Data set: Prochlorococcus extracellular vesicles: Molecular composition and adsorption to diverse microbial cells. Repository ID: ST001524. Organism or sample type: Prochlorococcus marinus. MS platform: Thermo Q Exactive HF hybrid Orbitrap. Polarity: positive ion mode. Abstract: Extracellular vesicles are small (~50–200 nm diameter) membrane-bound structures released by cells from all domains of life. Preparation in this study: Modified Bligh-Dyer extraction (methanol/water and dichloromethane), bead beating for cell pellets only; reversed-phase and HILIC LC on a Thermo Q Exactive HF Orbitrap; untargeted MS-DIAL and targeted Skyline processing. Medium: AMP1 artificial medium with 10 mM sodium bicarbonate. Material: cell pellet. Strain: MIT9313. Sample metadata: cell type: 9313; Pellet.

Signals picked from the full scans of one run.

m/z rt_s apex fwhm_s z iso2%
200.994 604 1.2e5 9 - -
244.018 604 6.0e4 8 - -
737.162 605 1.6e5 13 1 -
94.546 605 1.6e5 17 - -
214.974 605 6.8e4 10 - -
203.036 605 6.3e4 12 - -
124.039 606 5.1e5 8 - -
223.116 606 4.1e5 752 - -
180.999 606 1.1e5 13 - -
391.285 606 1.0e5 37 - -
228.196 606 8.9e4 67 - -
235.143 606 7.4e4 13 - -
681.202 607 3.2e5 37 - -
159.113 607 5.7e4 6 - -
130.123 608 4.6e5 52 - -
172.116 608 4.3e5 64 - -
108.058 608 2.5e5 8 - -
165.064 608 1.9e5 9 - -
208.133 608 1.6e5 21 - -
113.082 608 9.7e4 87 - -
110.055 608 9.3e4 14 - -
213.123 608 7.2e4 14 - -
134.093 608 6.5e4 17 - -
210.160 608 5.6e4 8 - -
232.119 608 5.5e4 33 - -
224.128 609 3.4e5 88 - -
101.108 609 2.5e5 58 - -
116.071 609 1.2e5 37 - -
126.055 609 1.1e5 48 - -
165.114 609 1.1e5 140 - -
138.055 609 1.1e5 19 - -
313.176 609 9.8e4 21 - -
241.155 609 7.8e4 54 - -
587.453 609 7.4e4 89 - -
114.055 609 6.9e4 53 - -
194.104 609 5.9e4 84 - -
317.196 609 5.7e4 9 - -
239.139 610 3.9e5 33 1 -
133.105 610 1.7e5 454 - -
164.126 610 1.7e5 19 - -
436.145 610 1.1e5 14 - -
214.071 610 9.9e4 9 - -
158.081 610 9.3e4 8 - -
292.103 610 8.3e4 15 - -
187.098 610 5.8e4 85 - -
84.045 610 5.6e4 17 - -
244.118 610 5.6e4 11 - -
190.107 610 6.4e5 33 1 -
477.172 610 6.0e5 14 1 -
718.288 610 5.9e5 11 1 -
695.190 610 4.6e5 11 1 13
243.207 610 3.2e5 85 1 -
175.108 610 3.0e5 9 - -
194.085 610 2.7e5 34 - -
639.225 610 2.3e5 16 1 -
682.205 610 1.0e5 25 - -
400.244 610 1.0e5 23 - -
760.298 610 9.3e4 11 - -
166.054 610 7.7e4 6 - -
195.088 610 7.5e4 33 - -
764.177 610 6.6e4 17 - -
663.244 610 5.9e4 8 - -
172.108 610 5.8e4 83 - -
274.092 611 2.8e5 14 - -
719.184 611 1.8e5 22 1 54
890.302 611 1.0e5 15 - -
763.174 611 6.9e4 29 - -
193.065 611 6.6e4 17 - -
251.223 611 6.0e4 70 - -
157.097 612 1.3e5 18 - -
186.076 612 1.1e5 35 - -
149.112 612 1.1e5 21 - -
204.087 612 9.4e4 40 - -
825.174 612 7.7e4 42 1 -
302.117 612 7.6e4 11 - -
821.360 612 7.1e4 8 - -
181.083 612 6.3e4 30 - -
225.196 613 6.1e4 49 - -
149.023 613 5.9e4 71 - -
166.139 613 5.9e4 19 - -
212.164 614 6.3e4 54 - -
154.061 614 5.6e4 16 - -
164.093 615 1.1e5 17 - -
447.159 615 1.1e5 21 - -
741.163 615 5.9e4 17 - -
220.170 615 5.8e4 19 - -
518.136 616 6.9e4 14 - -
161.092 617 1.8e5 9 - -
701.186 617 1.6e5 35 1 -
350.017 617 6.4e4 9 - -
438.998 617 6.3e4 12 - -
439.995 617 5.5e4 7 - -
165.064 618 2.1e5 7 - -
192.138 618 6.0e4 26 - -
228.207 619 1.8e5 31 - -
247.058 619 1.4e5 7 - -
144.066 619 9.8e4 13 - -
273.148 619 8.2e4 37 - -
786.163 619 6.7e4 16 - -
349.110 620 9.1e4 9 - -
244.191 620 5.9e4 31 - -
703.179 620 5.6e4 16 - -
142.111 621 6.4e5 242 - -
125.108 621 2.0e5 139 - -
142.098 622 2.5e5 40 - -
244.264 622 2.3e5 183 - -
183.075 622 2.2e5 8 - -
188.054 622 9.7e4 21 - -
180.113 622 7.7e4 85 - -
144.113 622 6.6e4 86 - -
205.108 622 5.9e4 85 - -
121.076 622 5.9e4 75 - -
148.097 623 3.6e5 35 - -
209.052 623 2.3e5 86 - -
154.072 623 2.3e5 15 - -
139.098 623 2.2e5 181 - -
172.072 623 7.9e4 48 - -
274.057 623 6.7e4 47 - -
198.185 623 5.9e4 86 - -
279.001 623 5.7e4 14 - -
275.091 624 2.7e5 72 - -
272.295 624 9.5e4 68 - -
163.098 625 2.6e5 242 - -
109.076 625 2.5e5 241 - -
221.128 625 2.1e5 42 - -
150.103 625 1.5e5 243 - -
99.092 625 1.2e5 38 - -
202.109 625 1.2e5 239 - -
177.114 625 1.2e5 75 - -
127.098 625 1.1e5 71 - -
168.065 625 1.1e5 43 - -
419.232 625 9.7e4 12 - -
178.109 625 9.6e4 82 - -
333.083 625 8.5e4 59 - -
103.051 625 6.6e4 33 - -
160.133 625 6.3e4 89 - -
211.181 625 6.1e4 25 - -
237.233 625 5.5e4 6 - -
293.063 625 5.3e5 12 1 -
255.107 625 5.0e5 11 1 -
128.118 625 4.3e5 204 - -
225.207 625 3.2e5 237 1 -
94.546 625 2.2e5 7 - -
138.103 625 1.8e5 244 - -
162.076 625 1.5e5 8 - -
309.041 625 1.2e5 67 - -
170.129 625 1.0e5 128 - -
223.192 625 8.5e4 39 - -
153.102 625 6.7e4 53 - -
230.114 625 6.6e4 17 - -
106.087 626 2.5e5 194 - -
93.055 626 1.4e5 10 - -
299.059 626 1.3e5 12 - -
129.139 626 1.2e5 29 - -
163.060 626 8.9e4 11 - -
134.081 626 7.3e4 10 - -
318.103 627 6.1e5 10 1 16
165.064 627 2.1e5 12 - -
176.139 627 2.0e5 39 - -
358.171 627 1.1e5 10 - -
358.083 627 7.3e4 9 - -
104.107 628 8.2e4 82 - -
488.178 628 7.6e4 11 - -
186.222 629 7.3e4 85 - -
180.055 629 6.2e4 41 - -
120.091 629 6.2e4 85 - -
147.055 629 5.6e4 46 - -
188.093 630 8.5e4 75 - -
126.077 630 7.4e4 51 - -
159.113 630 5.6e4 70 - -
128.954 631 3.9e5 75 - -
224.056 631 7.9e4 28 - -
144.928 631 7.8e4 16 - -
150.066 631 7.4e4 72 - -
453.051 631 6.6e4 6 - -
162.103 631 6.6e4 88 - -
305.138 632 1.8e5 7 - -
164.093 632 1.2e5 22 - -
135.067 632 1.2e5 85 - -
169.108 632 7.3e4 59 - -
193.134 632 7.0e4 61 - -
257.148 632 6.4e4 14 - -
128.071 632 6.0e4 66 - -
307.081 633 5.5e5 8 1 15
266.067 633 3.3e5 8 - -
129.102 633 1.4e5 98 - -
98.080 633 1.1e5 87 - -
147.113 633 1.0e5 83 - -
143.120 633 8.8e4 106 - -
189.114 633 6.3e4 89 - -
165.071 634 6.5e5 41 - -
156.042 634 3.7e5 17 - -
140.068 634 3.4e5 17 - -
391.094 634 2.1e5 71 - -
250.051 634 1.7e5 41 - -
142.119 634 1.4e5 42 - -
306.047 634 8.5e4 8 - -
362.138 634 7.9e4 9 - -
206.103 634 6.9e4 31 - -
140.038 634 6.4e4 17 - -
